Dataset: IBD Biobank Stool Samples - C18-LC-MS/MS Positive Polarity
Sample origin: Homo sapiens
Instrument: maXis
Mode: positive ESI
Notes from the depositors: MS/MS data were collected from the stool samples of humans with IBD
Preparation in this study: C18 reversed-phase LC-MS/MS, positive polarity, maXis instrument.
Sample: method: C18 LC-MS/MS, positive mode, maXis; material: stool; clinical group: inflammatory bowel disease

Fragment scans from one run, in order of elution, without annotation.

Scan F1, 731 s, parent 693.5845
691.5114 [0.14] 691.1378 [0.15] 621.4808 [0.12] 554.5649 [0.19] 553.5676 [0.66] 552.5595 [1.00] 539.8273 [0.13] 534.5432 [0.19] 417.2645 [0.11] 416.3513 [0.11] 414.2866 [0.25] 413.3391 [0.11] 413.2861 [0.36] 394.3336 [0.12] 385.2064 [0.11] 355.0152 [0.11] 345.2552 [0.12] 327.3253 [0.12] 326.3188 [0.49] 321.9707 [0.14] 308.3082 [0.20] 303.1671 [0.13] 301.1587 [0.26] 299.9706 [0.15] 282.2834 [0.11] 203.0548 [0.11] 162.9205 [0.12] 121.1069 [0.13]

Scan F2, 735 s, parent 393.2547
393.2567 [0.10] 391.2411 [0.13] 331.7863 [0.05] 329.8882 [0.06] 317.7242 [0.05] 314.1558 [0.06] 281.1394 [0.08] 251.0916 [0.06] 231.0602 [0.05] 209.0528 [0.05] 201.0099 [0.05] 188.9844 [0.09] 184.9592 [0.05] 175.9772 [0.05] 174.9730 [0.09] 170.9736 [0.10] 167.0133 [0.05] 160.9908 [0.08] 150.0097 [0.11] 149.0080 [1.00] 148.9330 [0.05] 145.0052 [0.05] 140.0506 [0.06] 136.0292 [0.05] 130.9836 [0.05] 123.0322 [0.05] 122.0179 [0.05] 118.9698 [0.05]

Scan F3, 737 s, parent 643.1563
643.1555 [1.00] 641.3224 [0.01] 628.2301 [0.01] 622.2117 [0.01] 608.3090 [0.01] 567.1257 [0.01] 541.2214 [0.01] 533.8162 [0.01] 519.5574 [0.01] 487.7003 [0.01] 466.9104 [0.01] 454.4284 [0.01] 423.9878 [0.01] 408.0844 [0.01] 384.0608 [0.01] 382.2128 [0.01] 375.0947 [0.01] 357.0307 [0.01] 344.1435 [0.01] 319.9893 [0.01] 303.7740 [0.01] 299.1360 [0.01] 250.1487 [0.01] 242.8313 [0.01] 234.9975 [0.01] 223.0065 [0.01] 214.8313 [0.01] 213.8839 [0.01]

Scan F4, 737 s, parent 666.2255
623.1880 [0.11] 622.2839 [0.07] 622.1786 [0.34] 621.1793 [1.00] 566.1257 [0.12] 565.1227 [0.19] 512.9640 [0.06] 511.0845 [0.07] 510.0778 [0.14] 509.0775 [0.30] 455.0302 [0.07] 454.0284 [0.06] 453.0207 [0.06] 433.0643 [0.17] 335.1042 [0.14] 319.0443 [0.06] 296.0877 [0.10] 280.0580 [0.08] 279.0555 [0.20] 272.1502 [0.07] 271.1493 [0.10] 223.0080 [0.12] 215.0974 [0.14] 213.1160 [0.07] 204.9637 [0.06] 184.8553 [0.06] 157.0654 [0.06] 49.9207 [0.07]

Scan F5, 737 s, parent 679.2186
677.3090 [0.12] 643.1559 [0.62] 623.1865 [0.18] 622.1783 [0.26] 621.2332 [0.12] 621.1757 [0.96] 566.1362 [0.17] 565.1249 [0.43] 538.4109 [0.16] 510.0804 [0.28] 509.0757 [1.00] 454.0253 [0.29] 453.0276 [0.46] 433.0678 [0.11] 397.9774 [0.12] 377.0043 [0.12] 336.1043 [0.14] 335.1064 [0.32] 297.0609 [0.31] 280.0529 [0.20] 279.1067 [0.12] 279.0569 [0.77] 272.1536 [0.20] 271.1471 [0.35] 223.0048 [0.49] 215.0982 [0.31] 141.0391 [0.14] 105.0448 [0.13]

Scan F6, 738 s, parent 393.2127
391.2323 [0.07] 391.1316 [0.14] 350.1663 [0.08] 345.2321 [0.07] 332.1041 [0.08] 331.1057 [0.10] 311.1590 [0.07] 265.0672 [0.08] 264.2073 [0.07] 257.0327 [0.07] 238.9690 [0.08] 230.0693 [0.07] 222.9708 [0.08] 209.0587 [0.07] 189.0540 [0.10] 175.9422 [0.08] 174.9529 [0.12] 170.9603 [0.08] 166.9994 [0.09] 158.9306 [0.07] 149.9966 [0.17] 148.9905 [1.00] 144.9847 [0.08] 140.0400 [0.09] 139.9765 [0.07] 137.0409 [0.07] 128.9595 [0.11] 115.9413 [0.07]

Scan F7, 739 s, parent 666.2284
623.1878 [0.22] 622.1824 [0.46] 621.1819 [1.00] 566.1391 [0.14] 565.1284 [0.16] 510.0840 [0.22] 509.0808 [0.36] 454.0303 [0.07] 453.0878 [0.08] 453.0278 [0.27] 433.0642 [0.35] 396.9805 [0.12] 378.0230 [0.07] 377.0139 [0.09] 336.1081 [0.09] 335.1072 [0.16] 320.9618 [0.07] 300.0624 [0.07] 279.0567 [0.22] 271.1480 [0.16] 241.0110 [0.09] 223.0052 [0.40] 215.0968 [0.12] 211.0182 [0.07] 205.0128 [0.07] 193.0036 [0.11] 157.0888 [0.08] 135.0961 [0.06]

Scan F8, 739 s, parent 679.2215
644.1523 [0.21] 643.1581 [0.69] 623.1809 [0.32] 622.1786 [0.43] 621.1796 [0.98] 566.1276 [0.34] 565.1236 [0.57] 511.0813 [0.13] 510.0855 [0.46] 509.0797 [1.00] 454.0209 [0.23] 453.0249 [0.37] 396.9776 [0.14] 351.1819 [0.20] 335.1099 [0.56] 282.7635 [0.14] 280.0615 [0.19] 279.0573 [0.53] 272.1513 [0.18] 271.1489 [0.25] 264.7964 [0.14] 223.0036 [0.54] 215.1468 [0.16] 215.0981 [0.40] 213.1203 [0.17] 197.0869 [0.15] 192.9975 [0.16] 75.8960 [0.13]

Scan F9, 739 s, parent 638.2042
622.1864 [0.16] 621.1800 [0.46] 566.1305 [0.27] 565.1288 [0.54] 510.0820 [0.13] 509.0786 [1.00] 454.0299 [0.19] 453.0295 [0.50] 434.0672 [0.16] 396.9813 [0.10] 335.1072 [0.52] 297.0587 [0.13] 281.0716 [0.13] 280.0551 [0.19] 279.0560 [0.50] 278.0176 [0.10] 271.1492 [0.29] 241.0119 [0.11] 231.1446 [0.10] 231.0328 [0.11] 223.0040 [0.76] 215.0987 [0.25] 203.1359 [0.09] 197.0905 [0.11] 175.0792 [0.10] 159.0455 [0.15] 147.0876 [0.11] 144.0294 [0.09]

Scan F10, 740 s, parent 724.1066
687.0873 [0.09] 686.3035 [0.11] 685.0899 [0.44] 684.1598 [0.08] 684.0933 [0.48] 683.0891 [1.00] 682.3463 [0.08] 667.0513 [0.14] 627.0479 [0.09] 605.1435 [0.08] 551.6818 [0.07] 509.0770 [0.08] 415.0494 [0.07] 413.1896 [0.07] 385.0989 [0.10] 343.2124 [0.08] 335.2285 [0.07] 289.1359 [0.07] 241.0143 [0.08] 215.1002 [0.12] 184.0393 [0.21] 159.1883 [0.09] 146.0809 [0.08] 121.0781 [0.09] 104.0457 [0.08] 102.1081 [0.17] 101.0498 [0.33] 82.8718 [0.07]

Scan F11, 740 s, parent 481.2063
481.2038 [1.00] 478.2676 [0.11] 441.2437 [0.09] 383.2814 [0.10] 383.0213 [0.10] 371.1530 [0.09] 328.1924 [0.10] 326.0318 [0.10] 286.9770 [0.10] 248.0750 [0.10] 210.9877 [0.10] 200.1255 [0.12] 198.9995 [0.10] 195.0407 [0.10] 193.0941 [0.10] 192.8732 [0.11] 184.8916 [0.14] 184.8538 [0.11] 177.0893 [0.11] 173.9714 [0.10] 167.0203 [0.15] 154.0986 [0.10] 147.0961 [0.11] 146.9828 [0.12] 133.9038 [0.10] 125.0794 [0.15] 109.0872 [0.17] 105.0521 [0.09]

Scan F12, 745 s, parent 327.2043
327.2041 [1.00] 325.3174 [0.06] 325.1850 [0.12] 313.0767 [0.07] 312.1735 [0.08] 286.2580 [0.07] 280.8957 [0.06] 265.8742 [0.06] 243.1092 [0.06] 238.8594 [0.12] 230.0645 [0.06] 229.8746 [0.06] 215.8891 [0.12] 213.1102 [0.06] 211.0867 [0.06] 210.8674 [0.06] 204.1814 [0.07] 199.0980 [0.06] 187.0101 [0.06] 184.9670 [0.08] 178.1536 [0.06] 165.1007 [0.06] 165.0814 [0.07] 144.1345 [0.07] 135.0818 [0.06] 124.0730 [0.06] 114.0833 [0.06] 103.0679 [0.07]

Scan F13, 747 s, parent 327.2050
327.2036 [1.00] 325.1928 [0.05] 285.2805 [0.06] 265.2300 [0.05] 256.2451 [0.05] 247.8682 [0.05] 245.8592 [0.06] 243.8621 [0.05] 243.7359 [0.06] 243.2225 [0.06] 235.9052 [0.07] 234.9049 [0.05] 233.8829 [0.05] 230.8464 [0.08] 224.8517 [0.07] 216.8702 [0.08] 213.8738 [0.06] 210.8696 [0.10] 192.8581 [0.07] 182.1369 [0.06] 158.9540 [0.06] 135.1120 [0.06] 126.1418 [0.05] 116.0986 [0.06] 115.0984 [0.05] 114.0834 [0.07] 109.0926 [0.07] 103.0701 [0.05]

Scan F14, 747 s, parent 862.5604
845.5522 [0.05] 844.5511 [0.13] 522.4764 [0.06] 521.4723 [0.16] 520.4698 [0.50] 503.4602 [0.04] 502.4586 [0.12] 490.4609 [0.05] 284.7872 [0.05] 282.2572 [0.24] 266.2624 [0.04] 265.2525 [0.21] 264.2487 [1.00] 256.2439 [0.04] 252.2496 [0.13]

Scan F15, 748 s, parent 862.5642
846.5786 [0.04] 845.5645 [0.05] 844.5538 [0.10] 682.5231 [0.05] 522.4708 [0.10] 521.4777 [0.12] 520.4715 [0.46] 504.4772 [0.04] 503.4693 [0.05] 502.4627 [0.13] 491.4697 [0.03] 490.4540 [0.05] 283.2585 [0.07] 282.2592 [0.11] 265.2535 [0.17] 264.2507 [1.00] 253.2599 [0.04] 252.2507 [0.11] 247.2253 [0.04]

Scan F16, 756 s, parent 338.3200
338.3196 [1.00] 308.1622 [0.07] 303.2861 [0.11] 298.1158 [0.08] 275.2183 [0.07] 249.1245 [0.09] 227.0864 [0.10] 210.9220 [0.07] 204.8663 [0.09] 201.1421 [0.09] 193.1630 [0.09] 191.1680 [0.07] 189.1506 [0.09] 187.1031 [0.09] 179.1815 [0.07] 172.1503 [0.08] 172.0773 [0.10] 168.1290 [0.08] 166.8762 [0.07] 159.1012 [0.07] 151.0643 [0.10] 149.1356 [0.07] 140.0586 [0.09] 135.1022 [0.07] 131.1072 [0.09] 124.9984 [0.07] 91.0491 [0.07] 72.9066 [0.08]

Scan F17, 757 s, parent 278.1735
278.1737 [0.13] 271.9994 [0.13] 249.1329 [0.11] 234.1122 [0.34] 233.1272 [0.09] 218.0981 [0.10] 203.0693 [0.09] 202.8484 [0.11] 200.1369 [0.10] 197.1198 [0.11] 193.0857 [0.09] 191.0911 [0.11] 187.0760 [0.09] 176.1374 [0.10] 168.0775 [0.09] 153.0866 [0.13] 151.0546 [0.11] 149.0137 [1.00] 141.0035 [0.10] 138.1012 [0.11] 132.0832 [0.10] 129.0578 [0.11] 122.0887 [0.15] 121.0739 [0.11] 121.0218 [0.13] 117.0571 [0.16] 105.0605 [0.16] 95.0757 [0.13]

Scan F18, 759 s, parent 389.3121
389.3081 [0.33] 387.1917 [0.28] 387.1268 [0.17] 386.3216 [0.12] 368.1712 [0.19] 350.2463 [0.13] 344.1978 [0.18] 328.1198 [0.14] 303.1227 [0.15] 245.9777 [0.12] 241.0119 [0.14] 227.0379 [0.14] 221.9808 [0.16] 218.9791 [0.12] 218.8791 [0.11] 203.1368 [0.11] 189.0764 [0.11] 184.8798 [0.12] 176.0051 [0.12] 167.0196 [0.29] 157.1263 [0.12] 157.0067 [0.17] 149.0126 [1.00] 145.1042 [0.17] 139.0087 [0.12] 126.0471 [0.14] 121.0933 [0.24] 103.0448 [0.12]

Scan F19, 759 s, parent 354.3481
354.3484 [1.00] 350.9308 [0.04] 313.2908 [0.04] 310.7803 [0.04] 308.2764 [0.04] 285.2805 [0.10] 284.3135 [0.05] 284.2749 [0.30] 280.0629 [0.05] 275.1755 [0.04] 273.0420 [0.05] 245.1699 [0.05] 216.1496 [0.04] 214.2348 [0.04] 214.1989 [0.04] 202.8704 [0.04] 193.1817 [0.04] 190.0286 [0.04] 176.9714 [0.04] 168.1620 [0.04] 162.9878 [0.04] 160.9589 [0.04] 158.9528 [0.04] 145.0921 [0.04] 144.1267 [0.08] 122.0554 [0.05] 111.9017 [0.04] 102.0845 [0.08]

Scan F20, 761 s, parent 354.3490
354.3497 [1.00] 352.2239 [0.04] 295.2080 [0.03] 289.1602 [0.04] 287.2267 [0.04] 285.2776 [0.13] 284.2758 [0.26] 271.2220 [0.04] 247.1884 [0.04] 228.2291 [0.04] 222.1522 [0.03] 214.8743 [0.03] 214.2309 [0.03] 214.0709 [0.04] 201.9823 [0.04] 201.0737 [0.04] 186.2090 [0.03] 176.1789 [0.03] 171.0066 [0.03] 160.9790 [0.04] 156.1260 [0.03] 152.0548 [0.03] 137.0306 [0.03] 130.9929 [0.04] 128.0948 [0.03] 116.0943 [0.07] 111.9311 [0.04] 102.0829 [0.04]

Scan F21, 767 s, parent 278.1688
278.1721 [0.26] 250.1330 [0.14] 249.1306 [0.17] 238.8761 [0.10] 238.2467 [0.13] 238.1547 [0.10] 235.1173 [0.11] 234.1096 [0.20] 226.1473 [0.10] 223.8693 [0.15] 219.0949 [0.10] 210.8706 [0.10] 206.0864 [0.10] 192.1015 [0.10] 191.0742 [0.10] 190.0627 [0.10] 188.1139 [0.10] 187.1147 [0.16] 168.9788 [0.11] 151.0174 [0.11] 150.0162 [0.20] 149.0440 [0.10] 149.0120 [1.00] 134.9642 [0.12] 130.9943 [0.12] 128.0586 [0.11] 105.0593 [0.10] 93.0294 [0.11]

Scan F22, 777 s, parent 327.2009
327.2010 [1.00] 325.1839 [0.29] 264.8705 [0.06] 261.8738 [0.12] 256.8672 [0.11] 253.8803 [0.08] 251.8867 [0.07] 247.8993 [0.07] 245.8567 [0.07] 243.8678 [0.11] 241.8867 [0.07] 238.8636 [0.07] 235.8736 [0.07] 232.8438 [0.07] 228.8710 [0.07] 220.8486 [0.07] 217.8657 [0.15] 215.8670 [0.13] 210.8636 [0.06] 202.8537 [0.09] 197.0535 [0.07] 194.8525 [0.12] 192.8547 [0.08] 171.0628 [0.06] 163.1340 [0.08] 148.0747 [0.06] 126.9541 [0.12] 118.9587 [0.06]

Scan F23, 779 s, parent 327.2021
327.2012 [1.00] 325.1848 [0.07] 263.2145 [0.04] 256.2440 [0.05] 255.1157 [0.04] 243.8703 [0.09] 240.8520 [0.05] 233.8775 [0.06] 232.8538 [0.08] 229.8516 [0.07] 228.8803 [0.07] 223.8878 [0.04] 220.8496 [0.06] 217.8687 [0.06] 215.8729 [0.05] 210.8662 [0.06] 199.8796 [0.04] 194.8508 [0.05] 192.8561 [0.11] 186.2018 [0.05] 184.8682 [0.05] 171.9876 [0.05] 167.0755 [0.04] 154.9581 [0.05] 137.1236 [0.05] 127.0822 [0.05] 124.0730 [0.05] 118.9504 [0.05]

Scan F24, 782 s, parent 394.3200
394.3207 [1.00] 353.1941 [0.01] 351.3474 [0.01] 324.2400 [0.01] 323.2402 [0.04] 322.2303 [0.07] 307.3029 [0.01] 282.1941 [0.01] 281.0346 [0.01] 261.1654 [0.01] 261.0947 [0.01] 257.0316 [0.01] 253.1015 [0.01] 251.1454 [0.01] 249.1044 [0.01] 201.1101 [0.01] 191.0638 [0.01] 176.9739 [0.01] 172.9987 [0.01] 170.9848 [0.01] 167.0089 [0.01] 149.0156 [0.01] 135.0907 [0.03] 134.0878 [0.12] 118.0890 [0.01] 106.0563 [0.01] 98.9516 [0.01] 79.0313 [0.01]

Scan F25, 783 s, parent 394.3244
394.3241 [1.00] 324.2448 [0.01] 323.2397 [0.04] 322.2345 [0.05] 252.1591 [0.01] 251.1505 [0.01] 135.0911 [0.02] 134.0883 [0.16]

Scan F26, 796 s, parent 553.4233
553.4226 [0.44] 551.3874 [0.12] 551.1968 [0.10] 509.3432 [0.13] 465.2663 [0.09] 427.0899 [0.09] 417.3036 [0.10] 357.2454 [0.09] 355.0920 [0.09] 315.2237 [0.08] 315.1869 [0.14] 314.2025 [0.41] 313.2004 [1.00] 312.1908 [0.09] 274.1426 [0.10] 265.1887 [0.09] 263.2190 [0.09] 262.2704 [0.13] 231.0140 [0.11] 227.1329 [0.09] 209.0214 [0.08] 206.1431 [0.10] 192.1774 [0.08] 143.1181 [0.09] 142.9612 [0.09] 141.1346 [0.10] 116.9213 [0.11] 91.0624 [0.09]

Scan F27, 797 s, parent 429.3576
429.3577 [1.00] 427.3680 [0.19] 427.3271 [0.18] 389.2561 [0.10] 383.1775 [0.09] 382.4424 [0.16] 328.2482 [0.09] 321.3269 [0.09] 306.2359 [0.09] 299.2114 [0.09] 297.2032 [0.10] 275.1276 [0.09] 269.9491 [0.10] 239.1239 [0.14] 233.0841 [0.10] 200.9954 [0.11] 191.1206 [0.09] 191.0083 [0.10] 179.1295 [0.09] 175.1583 [0.10] 168.9114 [0.09] 165.1012 [0.13] 151.0907 [0.10] 148.0953 [0.10] 145.1060 [0.09] 142.9898 [0.10] 135.0959 [0.09] 133.0703 [0.09]

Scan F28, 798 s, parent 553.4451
553.4420 [0.36] 551.7124 [0.07] 551.6776 [0.13] 551.4209 [0.10] 550.6913 [0.12] 512.3326 [0.06] 490.3583 [0.06] 425.2056 [0.07] 385.2081 [0.06] 331.2419 [0.07] 325.2346 [0.09] 314.2175 [0.18] 313.2124 [1.00] 312.2016 [0.07] 300.3479 [0.07] 263.2874 [0.07] 263.2240 [0.23] 262.3283 [0.10] 259.1601 [0.07] 228.9003 [0.06] 221.1355 [0.07] 218.0718 [0.06] 214.9187 [0.06] 213.0141 [0.07] 196.9927 [0.07] 176.1528 [0.06] 158.9766 [0.07] 140.9249 [0.06]

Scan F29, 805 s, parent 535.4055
535.4069 [0.54] 489.8845 [0.19] 444.8809 [0.16] 426.8613 [0.38] 424.8622 [0.14] 411.1554 [0.13] 409.8557 [0.19] 408.8484 [0.33] 395.8539 [0.25] 381.8621 [0.64] 379.8590 [0.13] 368.2583 [0.13] 364.8898 [0.13] 363.8477 [0.32] 354.8658 [0.20] 344.8713 [0.13] 337.8599 [0.19] 336.8556 [0.45] 318.8400 [1.00] 307.8691 [0.14] 287.2094 [0.13] 279.2291 [0.13] 274.8460 [0.13] 268.9851 [0.15] 203.0625 [0.14] 200.9039 [0.13] 162.1847 [0.13] 133.1375 [0.15]

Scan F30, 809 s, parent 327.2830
327.2841 [1.00] 325.2652 [0.24] 325.2222 [0.06] 261.9360 [0.08] 251.9490 [0.06] 245.9254 [0.06] 243.9249 [0.12] 238.9242 [0.08] 235.9303 [0.08] 234.9348 [0.06] 233.9840 [0.07] 233.9380 [0.14] 232.8943 [0.05] 230.9194 [0.07] 228.9351 [0.08] 225.9174 [0.08] 223.9317 [0.06] 222.9020 [0.08] 220.9021 [0.13] 216.9368 [0.05] 215.9249 [0.11] 210.9212 [0.07] 202.8994 [0.05] 192.9033 [0.08] 186.8413 [0.06] 176.9091 [0.05] 154.1293 [0.05] 115.9822 [0.14]
